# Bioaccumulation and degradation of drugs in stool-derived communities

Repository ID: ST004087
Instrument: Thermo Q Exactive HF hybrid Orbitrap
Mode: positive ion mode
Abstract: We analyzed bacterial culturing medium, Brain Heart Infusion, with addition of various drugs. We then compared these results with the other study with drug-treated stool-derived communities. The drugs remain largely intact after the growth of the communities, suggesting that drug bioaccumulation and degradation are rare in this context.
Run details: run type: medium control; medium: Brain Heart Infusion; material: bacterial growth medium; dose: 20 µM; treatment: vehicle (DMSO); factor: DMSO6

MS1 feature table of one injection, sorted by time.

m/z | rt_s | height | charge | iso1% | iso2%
140.9618 | 20 | 3.0e6 | - | - | -
464.7228 | 20 | 3.0e6 | 1 | 13 | 20
235.9131 | 20 | 2.5e6 | - | - | -
142.9591 | 20 | 2.2e6 | 1 | 19 | -
88.0761 | 20 | 1.9e6 | - | - | -
313.1439 | 20 | 1.7e6 | - | - | -
111.9686 | 20 | 1.7e6 | - | - | -
145.9544 | 20 | 1.4e6 | - | - | -
137.1074 | 20 | 1.4e6 | - | - | -
286.8914 | 20 | 1.4e6 | - | - | -
145.9792 | 20 | 1.3e6 | - | - | -
186.1682 | 20 | 1.3e6 | - | - | -
100.9323 | 20 | 1.1e6 | - | - | -
129.1024 | 20 | 1.0e6 | - | - | -
118.1228 | 20 | 9.4e5 | - | - | -
130.0976 | 20 | 9.0e5 | - | - | -
112.0758 | 20 | 6.6e5 | - | - | -
314.8496 | 20 | 6.6e5 | - | - | -
96.9616 | 20 | 6.0e5 | - | - | -
147.9776 | 20 | 5.5e5 | - | - | -
368.7937 | 20 | 5.4e5 | - | - | -
338.8032 | 20 | 5.3e5 | - | - | -
114.9564 | 20 | 5.1e5 | - | - | -
300.8972 | 20 | 4.9e5 | - | - | -
197.1286 | 20 | 4.2e5 | - | - | -
142.9557 | 20 | 3.9e5 | - | - | -
354.7691 | 20 | 3.3e5 | - | - | -
285.8936 | 21 | 4.2e6 | - | - | -
86.0968 | 21 | 3.6e6 | - | - | -
118.0654 | 21 | 2.8e6 | 1 | 8 | -
336.8026 | 21 | 2.6e6 | - | - | -
223.9884 | 21 | 2.1e6 | - | - | -
72.9376 | 21 | 1.9e6 | - | - | -
303.9042 | 21 | 1.8e6 | - | - | -
364.7975 | 21 | 1.7e6 | 1 | 14 | 74
405.8243 | 21 | 1.7e6 | - | - | -
505.7495 | 21 | 1.7e6 | 1 | 21 | 43
128.9509 | 21 | 1.3e6 | - | - | -
142.9912 | 21 | 1.3e6 | - | - | -
357.8234 | 21 | 1.2e6 | - | - | -
407.8246 | 21 | 1.2e6 | - | - | -
291.8845 | 21 | 1.0e6 | - | - | -
161.9697 | 21 | 1.0e6 | - | - | -
462.7272 | 21 | 9.7e5 | - | - | -
304.9027 | 21 | 9.2e5 | - | - | -
95.9738 | 21 | 9.0e5 | - | - | -
130.9665 | 21 | 8.9e5 | - | - | -
110.5220 | 21 | 8.7e5 | - | - | -
116.9721 | 21 | 8.1e5 | - | - | -
318.8866 | 21 | 6.3e5 | - | - | -
177.9797 | 21 | 6.2e5 | - | - | -
185.9833 | 21 | 5.8e5 | - | - | -
309.8952 | 21 | 5.7e5 | - | - | -
114.9645 | 21 | 5.6e5 | - | - | -
96.9723 | 21 | 5.4e5 | - | - | -
98.9618 | 21 | 5.2e5 | - | - | -
212.0740 | 21 | 4.9e5 | - | - | -
623.6842 | 21 | 4.6e5 | - | - | -
131.9300 | 21 | 4.0e5 | - | - | -
210.0584 | 21 | 3.9e5 | - | - | -
384.8083 | 21 | 3.7e5 | - | - | -
233.1121 | 21 | 3.4e5 | - | - | -
400.8222 | 21 | 3.4e5 | - | - | -
160.9695 | 21 | 3.3e5 | - | - | -
200.9958 | 21 | 3.3e6 | - | - | -
326.9201 | 21 | 3.2e6 | - | - | -
140.9958 | 21 | 2.8e6 | - | - | -
125.0711 | 21 | 1.8e6 | - | - | -
180.1595 | 21 | 1.2e6 | - | - | -
332.9110 | 21 | 9.7e5 | - | - | -
433.8193 | 21 | 7.8e5 | - | - | -
377.8292 | 21 | 7.0e5 | - | - | -
108.5178 | 21 | 5.8e5 | - | - | -
355.8763 | 21 | 5.7e5 | - | - | -
163.9649 | 21 | 5.2e5 | - | - | -
341.9238 | 21 | 5.1e5 | - | - | -
503.7538 | 21 | 4.0e5 | - | - | -
112.9562 | 21 | 3.7e5 | - | - | -
197.0010 | 21 | 3.5e5 | - | - | -
124.0871 | 21 | 3.1e6 | 1 | 8 | -
536.1655 | 21 | 2.6e6 | 1 | 44 | 31
692.3455 | 21 | 2.3e6 | 1 | 33 | 65
680.4804 | 21 | 2.3e6 | 1 | 59 | -
548.5040 | 21 | 1.2e6 | - | - | -
708.5121 | 21 | 1.2e6 | 1 | 68 | -
201.9911 | 21 | 8.7e5 | - | - | -
610.1842 | 21 | 7.6e5 | - | - | -
129.9587 | 21 | 7.5e5 | - | - | -
125.9724 | 21 | 4.7e5 | - | - | -
684.2026 | 21 | 4.7e5 | - | - | -
152.9949 | 21 | 3.7e5 | - | - | -
166.0976 | 22 | 1.5e6 | - | - | -
663.4539 | 22 | 1.4e6 | 1 | 42 | -
400.8454 | 22 | 6.4e5 | - | - | -
65.4877 | 22 | 6.0e5 | - | - | -
654.3321 | 22 | 5.0e5 | - | - | -
279.1592 | 22 | 4.6e5 | - | - | -
419.3157 | 22 | 4.2e5 | - | - | -
391.2843 | 22 | 4.1e5 | - | - | -
137.9878 | 22 | 3.4e5 | - | - | -
65.4888 | 22 | 3.3e5 | - | - | -
449.8141 | 22 | 3.2e5 | - | - | -
110.5221 | 22 | 1.3e6 | - | - | -
119.0858 | 22 | 8.9e5 | - | - | -
137.0001 | 22 | 7.2e5 | - | - | -
660.5771 | 22 | 5.0e5 | - | - | -
313.9287 | 22 | 4.5e5 | - | - | -
605.3921 | 23 | 2.7e6 | 1 | 36 | -
181.9883 | 23 | 2.4e6 | - | - | -
488.1941 | 23 | 1.6e6 | - | - | -
477.3648 | 23 | 1.5e6 | - | - | -
358.2011 | 23 | 1.0e6 | - | - | -
96.3100 | 23 | 7.2e5 | - | - | -
490.1918 | 23 | 6.8e5 | - | - | -
325.2009 | 23 | 6.7e5 | - | - | -
374.2537 | 23 | 5.3e5 | - | - | -
207.1241 | 23 | 4.7e5 | - | - | -
96.3119 | 23 | 4.7e5 | - | - | -
346.2225 | 23 | 3.9e5 | - | - | -
537.5351 | 23 | 3.8e5 | - | - | -
327.0083 | 23 | 3.5e5 | - | - | -
351.2353 | 23 | 4.5e6 | 1 | 22 | -
87.0445 | 23 | 2.3e6 | - | - | -
338.3418 | 23 | 1.6e6 | 1 | 20 | -
205.1435 | 23 | 1.5e6 | - | - | -
207.1380 | 23 | 8.5e5 | - | - | -
460.3104 | 23 | 6.4e5 | - | - | -
222.1700 | 23 | 6.3e5 | - | - | -
586.4321 | 23 | 6.0e5 | - | - | -
602.4271 | 23 | 5.7e5 | - | - | -
230.1752 | 23 | 5.4e5 | - | - | -
70.0656 | 23 | 5.1e5 | - | - | -
384.3472 | 23 | 4.9e5 | - | - | -
399.2243 | 23 | 4.8e5 | - | - | -
585.4007 | 23 | 3.9e5 | - | - | -
209.1537 | 23 | 3.5e5 | - | - | -
600.1922 | 23 | 3.7e6 | 1 | 36 | 29
213.1387 | 23 | 2.0e6 | - | - | -
380.3373 | 23 | 1.2e6 | - | - | -
177.1122 | 23 | 1.0e6 | - | - | -
226.1802 | 23 | 1.0e6 | - | - | -
220.1697 | 23 | 7.1e5 | - | - | -
163.0755 | 23 | 7.0e5 | - | - | -
336.3110 | 23 | 6.9e5 | - | - | -
421.2512 | 23 | 6.2e5 | - | - | -
188.1282 | 23 | 6.0e5 | - | - | -
158.1540 | 23 | 5.5e5 | - | - | -
255.1592 | 23 | 3.8e5 | - | - | -
559.1654 | 24 | 3.8e6 | 1 | 30 | 15
172.9564 | 24 | 3.0e6 | - | - | -
454.2618 | 24 | 2.1e6 | - | - | -
359.3157 | 24 | 2.1e6 | - | - | -
369.2459 | 24 | 1.9e6 | - | - | -
130.0500 | 24 | 1.8e6 | - | - | -
592.3903 | 24 | 1.7e6 | - | - | -
500.2671 | 24 | 1.7e6 | - | - | -
248.1478 | 24 | 1.3e6 | 2 | 37 | -
175.1190 | 24 | 9.3e5 | - | - | -
239.1279 | 24 | 9.2e5 | - | - | -
147.1128 | 24 | 9.0e5 | - | - | -
393.2199 | 24 | 7.9e5 | - | - | -
94.0655 | 24 | 7.7e5 | - | - | -
199.9753 | 24 | 6.7e5 | - | - | -
165.1388 | 24 | 6.2e5 | - | - | -
213.9830 | 24 | 6.1e5 | - | - | -
211.0866 | 24 | 4.3e6 | 1 | 16 | -
531.1341 | 24 | 4.2e6 | 1 | 33 | -
331.2844 | 24 | 3.6e6 | 1 | 21 | -
426.2303 | 24 | 2.8e6 | 1 | 22 | -
234.1320 | 24 | 2.5e6 | 2 | 20 | -
472.2357 | 24 | 1.9e6 | - | - | -
250.1648 | 24 | 1.3e6 | - | - | -
135.0918 | 24 | 1.2e6 | - | - | -
391.2922 | 24 | 1.2e6 | - | - | -
313.2738 | 24 | 9.6e5 | - | - | -
174.9534 | 24 | 8.7e5 | - | - | -
178.1226 | 24 | 7.8e5 | - | - | -
64.0163 | 24 | 7.6e5 | - | - | -
376.3422 | 24 | 7.5e5 | - | - | -
474.2365 | 24 | 6.5e5 | - | - | -
317.2182 | 24 | 5.9e5 | - | - | -
355.2843 | 25 | 4.6e6 | - | - | -
345.2637 | 25 | 4.4e6 | - | - | -
453.1675 | 25 | 4.0e6 | - | - | -
572.1609 | 25 | 3.7e6 | 1 | 30 | 27
373.2949 | 25 | 3.7e6 | - | - | -
222.1853 | 25 | 3.6e6 | 1 | 15 | -
395.2770 | 25 | 3.4e6 | - | - | -
311.1853 | 25 | 3.2e6 | - | - | -
401.2403 | 25 | 2.3e6 | - | - | -
348.3108 | 25 | 1.5e6 | - | - | -
207.0863 | 25 | 1.5e6 | - | - | -
226.0121 | 25 | 1.3e6 | - | - | -
150.0914 | 25 | 8.4e5 | - | - | -
262.0745 | 25 | 7.4e5 | - | - | -
529.1391 | 25 | 5.3e5 | - | - | -
570.1658 | 25 | 5.0e5 | - | - | -
318.1914 | 25 | 4.2e5 | - | - | -
149.1173 | 25 | 4.5e6 | - | - | -
281.1384 | 25 | 3.0e6 | - | - | -
151.0754 | 25 | 2.8e6 | - | - | -
473.2649 | 25 | 2.2e6 | - | - | -
73.0653 | 25 | 1.9e6 | - | - | -
105.0702 | 25 | 1.6e6 | - | - | -
135.0806 | 25 | 1.6e6 | - | - | -
91.0546 | 25 | 1.4e6 | - | - | -
133.0649 | 25 | 1.4e6 | - | - | -
228.1959 | 25 | 1.3e6 | - | - | -
251.1854 | 25 | 1.3e6 | - | - | -
229.1335 | 25 | 1.3e6 | - | - | -
209.1648 | 25 | 9.7e5 | - | - | -
236.1282 | 25 | 9.3e5 | - | - | -
198.1126 | 25 | 6.0e5 | - | - | -
222.1126 | 25 | 5.0e5 | - | - | -
99.0556 | 25 | 3.9e5 | - | - | -
185.0921 | 25 | 3.4e5 | - | - | -
193.1700 | 25 | 4.3e6 | - | - | -
97.9691 | 25 | 3.9e6 | - | - | -
181.1335 | 25 | 3.4e6 | - | - | -
231.0934 | 25 | 3.1e6 | - | - | -
207.1857 | 25 | 2.9e6 | - | - | -
138.0914 | 25 | 2.8e6 | - | - | -
111.0205 | 25 | 2.7e6 | - | - | -
422.3478 | 25 | 2.5e6 | - | - | -
224.0117 | 25 | 2.5e6 | - | - | -
179.1543 | 25 | 2.2e6 | - | - | -
170.1176 | 25 | 1.8e6 | - | - | -
354.1114 | 25 | 1.7e6 | - | - | -
387.1933 | 25 | 1.7e6 | - | - | -
184.1333 | 25 | 1.6e6 | - | - | -
368.1270 | 25 | 1.6e6 | - | - | -
130.1592 | 25 | 1.5e6 | - | - | -
195.1493 | 25 | 1.5e6 | - | - | -
244.1910 | 25 | 1.5e6 | - | - | -
305.2185 | 25 | 1.4e6 | - | - | -
146.0600 | 25 | 1.4e6 | - | - | -
168.1020 | 25 | 1.4e6 | - | - | -
230.1176 | 25 | 1.4e6 | - | - | -
218.1177 | 25 | 1.3e6 | - | - | -
219.1128 | 25 | 1.3e6 | - | - | -
253.1547 | 25 | 1.2e6 | - | - | -
450.3793 | 25 | 1.2e6 | - | - | -
169.9773 | 25 | 1.2e6 | - | - | -
182.1177 | 25 | 1.1e6 | - | - | -
267.1704 | 25 | 1.1e6 | - | - | -
242.2842 | 25 | 1.1e6 | - | - | -
194.1177 | 25 | 1.0e6 | - | - | -
241.0971 | 25 | 9.9e5 | - | - | -
166.1228 | 25 | 9.5e5 | - | - | -
152.1071 | 25 | 9.3e5 | - | - | -
223.1442 | 25 | 9.2e5 | - | - | -
215.1179 | 25 | 9.2e5 | - | - | -
208.0969 | 25 | 9.1e5 | - | - | -
164.1071 | 25 | 9.0e5 | - | - | -
301.1759 | 25 | 8.8e5 | - | - | -
182.9760 | 25 | 8.5e5 | - | - | -
350.1002 | 25 | 7.9e5 | - | - | -
174.0914 | 25 | 7.8e5 | - | - | -
246.1700 | 25 | 7.2e5 | - | - | -
191.1179 | 25 | 7.0e5 | - | - | -
239.1392 | 25 | 6.7e5 | - | - | -
242.1388 | 25 | 6.6e5 | - | - | -
224.1282 | 25 | 6.4e5 | - | - | -
340.1661 | 25 | 6.4e5 | - | - | -
248.1395 | 25 | 6.4e5 | - | - | -
97.0651 | 25 | 6.3e5 | - | - | -
229.1434 | 25 | 6.3e5 | - | - | -
116.1072 | 25 | 6.1e5 | - | - | -
177.1022 | 25 | 6.0e5 | - | - | -
148.0757 | 25 | 5.9e5 | - | - | -
157.0721 | 25 | 5.9e5 | - | - | -
148.0604 | 25 | 5.7e5 | - | - | -
95.0859 | 25 | 5.7e5 | - | - | -
212.1283 | 25 | 5.4e5 | - | - | -
202.1228 | 25 | 5.4e5 | - | - | -
228.0075 | 25 | 5.4e5 | - | - | -
206.0813 | 25 | 5.3e5 | - | - | -
109.5218 | 25 | 5.0e5 | - | - | -
183.1017 | 25 | 4.9e5 | - | - | -
179.0816 | 25 | 4.5e5 | - | - | -
162.0914 | 25 | 4.4e5 | - | - | -
186.1489 | 25 | 4.4e5 | - | - | -
168.0656 | 25 | 4.4e5 | - | - | -
203.1179 | 25 | 4.3e5 | - | - | -
163.9906 | 25 | 4.2e5 | - | - | -
194.0813 | 25 | 4.2e5 | - | - | -
142.1227 | 25 | 4.1e5 | - | - | -
200.1646 | 25 | 3.9e5 | - | - | -
114.0664 | 25 | 3.9e5 | - | - | -
184.9893 | 25 | 3.6e5 | - | - | -
308.1969 | 25 | 3.5e5 | - | - | -
170.9852 | 25 | 3.5e5 | - | - | -
253.1184 | 25 | 3.5e5 | - | - | -
231.1125 | 26 | 4.2e6 | 1 | 14 | -
227.1755 | 26 | 3.7e6 | - | - | -
116.1436 | 26 | 3.4e6 | - | - | -
213.1598 | 26 | 3.4e6 | - | - | -
135.1017 | 26 | 3.1e6 | - | - | -
210.1125 | 26 | 2.8e6 | - | - | -
430.2008 | 26 | 2.7e6 | - | - | -
326.9202 | 26 | 2.6e6 | - | - | -
110.5221 | 26 | 2.5e6 | - | - | -
359.8188 | 26 | 2.0e6 | - | - | -
207.1129 | 26 | 2.0e6 | - | - | -
256.1592 | 26 | 1.9e6 | - | - | -
393.1221 | 26 | 1.9e6 | - | - | -
261.1599 | 26 | 1.9e6 | 1 | 25 | -
193.1336 | 26 | 1.9e6 | - | - | -
102.0553 | 26 | 1.8e6 | - | - | -
138.0550 | 26 | 1.8e6 | - | - | -
285.8936 | 26 | 1.8e6 | - | - | -
178.0863 | 26 | 1.7e6 | - | - | -
274.2741 | 26 | 1.6e6 | - | - | -
95.0607 | 26 | 1.6e6 | - | - | -
166.0975 | 26 | 1.5e6 | - | - | -
112.0182 | 26 | 1.5e6 | - | - | -
356.2545 | 26 | 1.5e6 | - | - | -
179.1180 | 26 | 1.5e6 | - | - | -
433.8194 | 26 | 1.4e6 | - | - | -
453.3072 | 26 | 1.3e6 | - | - | -
196.1333 | 26 | 1.3e6 | - | - | -
209.1285 | 26 | 1.3e6 | - | - | -
99.0141 | 26 | 1.3e6 | - | - | -
227.1543 | 26 | 1.2e6 | - | - | -
196.0969 | 26 | 1.2e6 | - | - | -
342.1813 | 26 | 1.1e6 | - | - | -
354.2386 | 26 | 1.1e6 | - | - | -
140.0707 | 26 | 1.1e6 | - | - | -
405.8244 | 26 | 1.0e6 | - | - | -
301.2123 | 26 | 1.0e6 | - | - | -
193.0973 | 26 | 9.9e5 | - | - | -
226.1803 | 26 | 9.8e5 | - | - | -
418.2333 | 26 | 9.7e5 | - | - | -
327.9183 | 26 | 9.6e5 | - | - | -
311.0689 | 26 | 9.6e5 | - | - | -
332.9111 | 26 | 9.6e5 | - | - | -
136.0758 | 26 | 9.3e5 | - | - | -
407.8246 | 26 | 9.2e5 | - | - | -
219.1744 | 26 | 9.0e5 | - | - | -
212.1415 | 26 | 8.9e5 | - | - | -
183.1492 | 26 | 8.5e5 | - | - | -
247.1442 | 26 | 8.2e5 | - | - | -
246.8623 | 26 | 8.0e5 | - | - | -
190.0863 | 26 | 7.8e5 | - | - | -
201.1023 | 26 | 7.6e5 | - | - | -
173.0921 | 26 | 7.6e5 | - | - | -
202.1440 | 26 | 7.5e5 | - | - | -
317.2075 | 26 | 7.0e5 | - | - | -
122.0602 | 26 | 6.9e5 | - | - | -
237.1235 | 26 | 6.8e5 | - | - | -
303.9042 | 26 | 6.8e5 | - | - | -
89.0601 | 26 | 6.8e5 | - | - | -
505.7497 | 26 | 6.5e5 | - | - | -
235.1079 | 26 | 6.5e5 | - | - | -
361.0845 | 26 | 6.1e5 | - | - | -
318.7927 | 26 | 5.4e5 | - | - | -
205.0172 | 26 | 5.3e5 | - | - | -
283.1653 | 26 | 5.2e5 | - | - | -
221.1286 | 26 | 5.1e5 | - | - | -
261.1237 | 26 | 4.9e5 | - | - | -
115.1232 | 26 | 4.9e5 | - | - | -
187.0868 | 26 | 4.9e5 | - | - | -
237.1598 | 26 | 4.8e5 | - | - | -
257.1286 | 26 | 4.8e5 | - | - | -
200.1071 | 26 | 4.5e5 | - | - | -
364.7980 | 26 | 4.0e5 | - | - | -
154.1227 | 26 | 3.9e5 | - | - | -
233.1285 | 26 | 3.5e5 | - | - | -
386.0802 | 26 | 2.8e6 | 1 | 17 | -
158.0813 | 26 | 1.7e6 | - | - | -
287.1965 | 26 | 1.3e6 | - | - | -
532.0107 | 26 | 1.2e6 | - | - | -
379.1065 | 26 | 1.1e6 | - | - | -
61.2815 | 26 | 8.3e5 | - | - | -
83.0608 | 26 | 7.6e5 | - | - | -
307.8998 | 26 | 6.3e5 | - | - | -
343.0580 | 26 | 5.7e5 | - | - | -
160.0969 | 26 | 5.4e5 | - | - | -
61.2825 | 26 | 5.3e5 | - | - | -
127.0392 | 26 | 4.4e5 | - | - | -
324.0641 | 26 | 4.2e5 | - | - | -
183.1129 | 27 | 3.6e6 | - | - | -
105.0372 | 27 | 1.9e6 | - | - | -
91.0216 | 27 | 1.4e6 | - | - | -
130.0864 | 27 | 1.0e6 | - | - | -
186.1125 | 27 | 9.2e5 | - | - | -
88.0761 | 27 | 8.9e5 | - | - | -
170.0812 | 27 | 8.0e5 | - | - | -
311.1966 | 27 | 7.3e5 | - | - | -
358.1763 | 27 | 6.9e5 | - | - | -
146.0813 | 27 | 6.9e5 | - | - | -
120.0657 | 27 | 6.5e5 | - | - | -
427.1067 | 27 | 5.8e5 | - | - | -
169.0609 | 27 | 5.6e5 | - | - | -
126.0551 | 27 | 5.4e5 | - | - | -
175.0867 | 27 | 5.3e5 | - | - | -
189.1022 | 27 | 4.9e5 | - | - | -
326.0470 | 27 | 4.7e5 | - | - | -
267.1106 | 27 | 4.1e5 | - | - | -
384.0643 | 27 | 4.1e5 | - | - | -
